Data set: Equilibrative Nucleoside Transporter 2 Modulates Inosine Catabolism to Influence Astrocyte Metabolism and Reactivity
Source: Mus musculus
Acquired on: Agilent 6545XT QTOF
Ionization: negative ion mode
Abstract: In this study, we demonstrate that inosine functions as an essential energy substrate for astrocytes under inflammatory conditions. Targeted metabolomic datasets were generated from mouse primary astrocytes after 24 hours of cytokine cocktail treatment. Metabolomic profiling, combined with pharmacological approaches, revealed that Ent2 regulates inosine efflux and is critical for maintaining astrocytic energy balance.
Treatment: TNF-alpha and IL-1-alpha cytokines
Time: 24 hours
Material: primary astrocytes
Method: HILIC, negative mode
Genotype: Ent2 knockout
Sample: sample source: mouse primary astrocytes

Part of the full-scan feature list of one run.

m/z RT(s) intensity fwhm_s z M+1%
681.0 221 1.4e4 2 - -
599.0 221 1.1e4 1 - -
763.0 221 1.0e4 1 1 10
778.9 221 6.3e3 2 - -
860.9 221 3.1e3 1 - -
683.0 221 2.0e3 1 - -
1024.9 221 7.7e2 4 - -
966.8 221 5.8e2 4 - -
403.0 222 6.4e4 2 1 5
485.0 222 3.6e4 4 1 7
665.0 222 2.3e4 2 1 9
747.0 222 1.7e4 2 1 11
926.9 222 1.8e3 4 1 28
263.0 222 1.5e3 4 - -
606.9 222 1.4e3 3 - -
1009.0 222 1.2e3 2 - -
868.9 222 7.7e2 3 - -
950.9 222 7.4e2 3 - -
1032.9 222 6.4e2 4 1 58
1091.0 222 5.5e2 4 - -
141.0 222 8.6e5 6 1 3
223.0 222 9.0e4 4 1 3
567.0 222 3.8e4 3 1 8
829.0 222 6.8e3 3 1 16
911.0 222 2.9e3 3 1 20
993.0 222 1.6e3 3 1 31
770.9 222 1.2e3 6 - -
934.9 222 1.2e3 4 - -
852.9 222 1.0e3 5 - -
1075.0 222 8.0e2 4 - -
127.0 222 6.9e2 7 - -
1016.9 222 6.6e2 4 1 66
305.0 223 2.0e5 4 1 4
649.0 223 4.8e4 3 1 9
731.0 223 3.3e4 3 1 11
813.0 223 1.3e4 3 1 15
1239.0 223 5.5e2 2 - -
1026.0 223 4.0e2 3 - -
387.0 223 2.6e5 4 1 5
469.0 223 1.3e5 3 1 6
551.0 223 8.5e4 3 1 8
633.0 223 7.6e4 3 1 9
715.0 223 4.8e4 2 1 10
797.0 223 1.3e4 2 1 16
895.0 223 5.1e3 3 1 18
879.0 223 4.4e3 2 1 18
977.0 223 3.1e3 3 1 23
961.0 223 2.1e3 2 1 27
1059.0 223 1.3e3 3 1 32
985.0 223 1.0e3 3 - -
1141.0 223 7.3e2 2 - -
1157.0 223 4.5e2 2 - -
1149.0 223 4.0e2 2 - -
657.0 224 2.7e3 3 1 13
739.0 224 1.7e3 3 - -
919.0 224 1.3e3 3 1 24
821.0 224 1.3e3 2 - -
509.0 224 1.2e3 4 - -
1001.0 224 1.1e3 3 - -
903.0 224 1.0e3 2 - -
1067.0 224 5.5e2 2 - -
1083.0 224 5.2e2 3 - -
591.0 224 4.8e2 2 - -
411.0 224 3.9e3 4 1 9
575.0 224 2.7e3 3 - -
673.0 224 2.2e3 4 - -
493.0 224 2.2e3 4 - -
837.0 224 1.8e3 3 - -
755.0 224 1.8e3 4 1 27
225.0 224 6.1e2 4 - -
1099.0 224 4.1e2 3 - -
345.0 225 4.3e3 5 1 8
329.0 225 3.3e3 5 - -
591.0 225 2.6e3 5 - -
427.0 225 1.6e3 4 - -
525.0 225 1.1e3 5 - -
606.9 225 1.6e3 3 - -
509.0 225 1.5e3 5 - -
443.0 225 1.0e3 2 - -
427.0 226 1.6e3 4 - -
181.0 226 1.6e3 5 - -
361.0 226 1.5e3 3 - -
524.9 226 1.1e3 4 - -
622.9 226 9.5e2 3 - -
458.9 226 5.9e2 5 - -
704.9 226 5.2e2 3 - -
337.0 226 5.1e2 4 - -
247.0 226 1.6e3 5 - -
345.0 226 1.3e3 5 - -
442.9 226 7.4e2 6 - -
376.9 226 6.0e2 8 - -
157.0 227 6.3e3 6 - -
99.0 227 2.4e3 7 - -
159.0 227 5.6e2 9 - -
540.9 227 5.0e2 8 - -
279.0 227 5.7e2 3 - -
221.0 228 6.7e2 3 - -
377.0 228 5.0e2 3 - -
119.0 228 6.2e3 3 1 6
278.9 229 7.2e2 11 - -
318.9 230 3.9e2 6 - -
115.0 231 3.9e2 11 - -
61.0 233 4.6e2 10 - -
195.1 233 4.2e2 6 - -
220.9 236 5.3e2 29 - -
536.1 237 4.6e2 2 - -
128.0 237 5.7e2 8 - -
167.0 238 6.5e2 7 - -
100.9 239 8.4e3 13 - -
98.9 239 3.1e4 12 - -
85.0 239 1.1e3 12 - -
83.0 240 3.0e3 12 1 10
127.1 240 1.5e3 9 - -
183.0 240 8.1e2 7 - -
145.1 241 9.6e3 8 1 6
104.0 244 2.8e3 7 - -
74.0 244 1.6e3 8 - -
131.0 245 5.5e2 8 - -
255.2 245 4.1e2 55 - -
168.0 247 5.2e2 6 - -
242.1 247 1.6e4 6 1 7
316.1 247 7.9e3 6 1 10
171.0 248 8.9e2 7 - -
99.0 248 8.1e2 6 - -
146.0 248 5.6e2 17 - -
161.0 248 5.3e2 6 - -
85.0 253 2.9e4 5 1 4
129.0 253 2.0e3 5 - -
131.0 254 7.9e2 3 - -
87.0 255 2.6e3 4 - -
214.0 256 7.3e3 6 1 6
79.0 256 1.6e3 8 - -
140.0 256 8.9e2 7 - -
536.1 256 6.8e2 5 - -
195.1 256 5.1e2 6 - -
98.9 257 3.0e4 72 - -
239.1 261 6.4e2 7 - -
359.1 261 1.2e3 7 - -
179.1 262 7.5e4 6 1 4
161.0 262 4.2e3 6 - -
99.0 262 1.1e3 7 - -
101.0 262 6.1e2 6 - -
87.0 262 3.8e3 7 - -
125.0 262 9.6e2 6 - -
71.0 262 5.9e2 6 - -
154.9 264 3.9e2 12 - -
173.0 265 4.0e2 22 - -
85.0 265 8.5e2 14 - -
73.0 268 6.9e3 5 - -
117.0 268 1.4e3 5 - -
288.1 268 4.0e2 4 - -
88.0 270 4.3e3 3 - -
174.0 270 3.5e3 4 - -
130.1 270 2.8e3 4 - -
147.0 270 1.1e3 4 - -
272.1 270 5.6e2 3 - -
71.0 270 5.6e2 5 - -
421.1 270 1.7e4 4 1 12
306.1 270 3.8e3 4 1 10
459.0 270 1.0e3 4 - -
115.0 270 7.8e2 3 - -
103.0 270 7.0e2 4 - -
129.0 270 6.1e2 5 - -
419.1 271 2.4e3 5 1 18
184.0 272 1.6e3 6 - -
331.1 272 4.4e2 4 - -
315.1 272 4.2e2 2 - -
102.1 272 2.9e4 4 1 3
128.0 272 5.0e3 4 - -
168.0 272 1.2e3 6 - -
146.0 273 2.5e4 4 1 5
74.0 273 4.4e2 5 - -
391.0 273 4.0e2 2 - -
307.1 276 9.2e2 5 - -
132.0 279 1.1e4 4 1 4
154.0 279 5.0e2 4 - -
114.0 279 4.5e2 3 - -
88.0 279 1.0e4 4 - -
170.0 279 6.3e2 5 - -
115.0 280 4.6e3 5 - -
71.0 281 4.2e3 5 - -
89.0 281 1.5e3 5 - -
110.1 281 3.9e2 6 - -
133.0 281 5.1e3 5 - -
225.1 281 2.7e3 6 - -
73.0 281 2.6e3 5 - -
160.1 282 7.2e2 4 - -
157.0 287 7.5e2 25 - -
386.0 291 2.1e3 4 - -
434.1 291 5.5e2 4 - -
79.0 292 2.6e3 5 - -
81.0 292 1.6e3 4 - -
255.2 295 4.3e2 39 - -
141.0 298 9.5e2 24 - -
59.0 299 1.1e3 25 - -
346.1 301 2.3e3 4 - -
540.1 307 9.4e2 4 - -
644.0 307 9.3e2 3 - -
628.1 307 4.6e2 2 - -
606.1 307 1.2e4 3 1 14
121.0 307 2.1e3 10 - -
662.1 307 1.8e3 3 1 16
97.0 308 5.8e3 3 - -
146.0 308 3.4e3 3 - -
190.0 308 9.7e2 4 - -
80.0 308 9.5e2 3 - -
333.1 309 2.2e3 3 - -
116.9 309 6.4e2 6 - -
77.0 311 4.5e3 62 - -
157.0 311 4.1e2 4 - -
119.0 312 1.9e3 75 - -
173.0 312 1.8e3 7 - -
62.0 312 5.3e2 15 - -
154.9 313 1.4e3 6 - -
197.0 313 6.0e2 18 - -
136.9 313 5.2e2 6 - -
487.1 314 5.4e2 3 - -
95.0 315 9.8e2 54 - -
146.0 316 4.7e3 5 1 11
323.0 316 2.3e3 3 - -
190.0 316 1.4e3 5 - -
613.1 316 4.7e2 2 - -
79.0 316 6.1e4 3 - -
210.0 316 3.0e3 2 - -
77.0 316 1.2e3 21 - -
232.0 316 8.1e2 4 - -
421.1 316 6.3e2 2 - -
63.0 316 5.1e2 3 - -
199.0 316 4.8e2 2 - -
248.0 317 1.1e3 3 - -
524.1 317 3.3e3 2 - -
87.0 317 4.2e2 4 - -
111.0 318 5.3e2 3 - -
85.0 319 7.9e3 3 1 4
129.0 319 1.3e3 3 - -
136.9 319 4.3e2 5 - -
134.0 319 4.3e2 8 - -
154.9 319 1.2e3 6 - -
445.1 320 2.1e3 4 1 15
369.0 321 3.9e2 3 - -
347.0 321 1.4e4 3 1 8
385.0 321 7.4e2 3 - -
565.0 322 2.0e3 5 - -
173.0 322 1.4e3 6 - -
141.0 323 5.6e2 5 - -
194.9 323 7.7e2 2 - -
176.9 323 4.5e2 6 - -
229.0 324 7.1e2 3 - -
165.0 324 6.8e2 6 - -
154.0 324 5.0e2 3 - -
80.0 325 4.0e2 10 - -
196.9 325 7.1e2 16 - -
428.9 326 7.4e2 6 - -
314.9 326 5.7e2 6 - -
216.9 326 8.1e2 8 - -
232.9 326 7.9e2 9 - -
99.0 326 6.5e2 6 - -
512.8 326 4.8e2 4 - -
97.0 327 1.4e5 6 - -
194.9 327 1.8e4 6 - -
176.9 327 7.6e3 6 - -
236.9 327 3.8e3 4 - -
278.9 327 2.8e3 4 - -
81.0 327 1.5e3 10 - -
174.9 327 1.3e3 4 - -
254.9 327 1.3e3 4 - -
330.9 327 8.2e2 8 - -
314.9 327 6.3e2 6 - -
79.0 327 4.3e5 9 - -
292.9 327 4.3e3 7 - -
63.0 327 2.5e3 10 - -
390.9 327 1.3e3 5 - -
414.8 327 1.2e3 4 - -
334.9 327 1.1e3 4 - -
156.9 327 1.0e3 4 - -
296.9 327 7.9e2 4 - -
199.0 327 6.7e2 4 - -
158.9 327 5.8e2 6 - -
234.9 327 5.8e2 5 - -
260.9 327 5.5e2 4 - -
488.9 327 5.1e2 3 - -
412.9 327 4.9e2 6 - -
354.1 329 1.9e3 3 - -
250.0 329 6.1e2 2 - -
85.0 329 4.5e2 4 - -
426.0 329 1.4e4 3 1 8
524.0 329 5.8e2 2 - -
129.0 329 4.6e2 2 - -
178.9 330 1.6e3 11 - -
322.0 331 9.6e2 3 - -
140.0 333 5.4e3 4 - -
238.0 333 5.4e2 4 - -
167.0 334 3.2e3 3 - -
185.0 334 1.4e3 3 - -
73.0 336 4.3e2 3 - -
101.0 337 3.6e3 4 - -
145.0 337 8.5e2 3 - -
189.0 337 7.1e2 4 - -
83.0 337 7.1e2 3 - -
117.0 337 4.9e2 3 - -
338.1 338 1.4e3 3 - -
57.0 338 4.3e2 6 - -
73.0 339 8.8e2 3 - -
85.0 342 9.7e3 13 - -
129.0 342 2.8e3 13 - -
191.0 342 2.0e4 14 1 6
147.0 342 1.6e3 13 - -
173.0 342 4.6e2 13 - -
87.0 343 1.7e4 13 - -
111.0 343 1.2e4 13 1 6
726.2 343 3.8e3 3 1 25
362.6 343 3.0e3 3 1 18
363.1 343 8.9e2 2 - -
340.6 343 5.6e2 2 - -
103.0 343 5.5e2 13 - -
425.1 343 4.5e2 2 - -
403.0 343 7.9e2 3 - -
242.1 344 1.0e3 4 - -
168.0 344 4.7e3 6 - -
88.0 344 4.9e2 14 - -
123.0 344 4.2e2 4 - -
280.0 344 3.9e2 5 - -
337.0 345 1.1e3 13 - -
86.0 345 4.4e2 14 - -
67.0 345 4.3e2 8 - -
59.0 345 4.2e2 12 - -
173.0 346 4.7e2 8 - -
141.0 346 4.0e2 9 - -
295.0 347 3.0e3 13 - -
174.9 347 1.1e3 9 - -
610.1 348 7.5e2 3 - -
294.0 348 7.4e2 14 - -
234.9 350 4.3e2 7 - -
592.1 353 1.5e3 3 - -
134.0 353 3.9e2 5 - -
506.0 354 8.6e4 4 1 6
543.9 354 1.4e3 5 - -
426.0 354 1.2e3 5 - -
528.0 354 1.4e3 6 - -
588.0 354 6.4e2 6 - -
158.9 354 4.9e2 4 - -
579.0 356 3.1e4 2 1 8
424.0 357 4.7e2 2 - -
320.1 358 1.3e4 3 1 9
302.1 358 8.7e3 3 1 9
240.1 358 3.6e3 3 1 12
110.0 358 2.4e3 3 - -
216.1 358 1.3e3 3 - -
196.1 358 6.2e2 2 - -
97.0 358 3.1e3 18 - -
128.0 359 3.9e2 2 - -
442.0 363 1.1e3 4 - -
259.0 364 5.6e2 3 - -
436.1 365 1.4e3 4 - -
116.9 365 5.0e2 12 - -
59.0 365 4.9e2 15 - -
173.0 366 9.4e2 12 - -
176.9 367 5.4e2 13 - -
154.9 367 8.8e2 8 - -
141.0 367 4.4e2 9 - -
194.9 368 8.2e2 14 - -
435.1 368 5.2e2 15 - -
483.0 370 1.6e4 3 1 6
79.0 370 1.1e4 7 - -
174.9 370 1.1e3 4 - -
520.9 370 8.0e2 3 - -
504.9 370 7.4e2 3 - -
452.1 370 5.7e2 3 - -
403.0 370 5.0e2 3 - -
234.9 370 4.3e2 3 - -
305.6 373 8.6e2 4 - -
667.1 373 6.7e2 4 - -
742.1 373 6.0e2 3 - -
611.1 374 5.6e4 4 1 15
305.1 374 2.8e3 5 - -
272.1 374 1.7e3 4 - -
633.1 374 1.2e3 4 - -
649.1 374 8.9e2 5 - -
128.0 374 5.3e2 4 - -
304.1 374 6.9e2 4 - -
669.1 374 4.0e2 2 - -
306.1 375 1.3e3 5 - -
337.0 379 4.1e2 5 - -
79.0 380 6.0e3 13 - -
85.0 381 2.5e3 24 - -
482.0 381 2.1e3 4 - -
66.0 382 4.0e2 35 - -
145.1 382 9.4e2 9 - -
535.1 384 9.2e2 3 - -
535.6 384 4.4e2 2 - -
295.0 388 1.1e3 21 - -
522.0 389 3.1e3 4 1 10
174.9 389 5.0e2 5 - -
435.1 389 7.0e2 9 - -
164.0 391 3.9e2 17 - -
165.0 396 7.4e2 159 - -
79.0 397 3.8e3 2 - -
216.1 397 6.2e2 4 - -
159.1 403 4.1e2 6 - -
121.0 410 2.3e3 50 - -
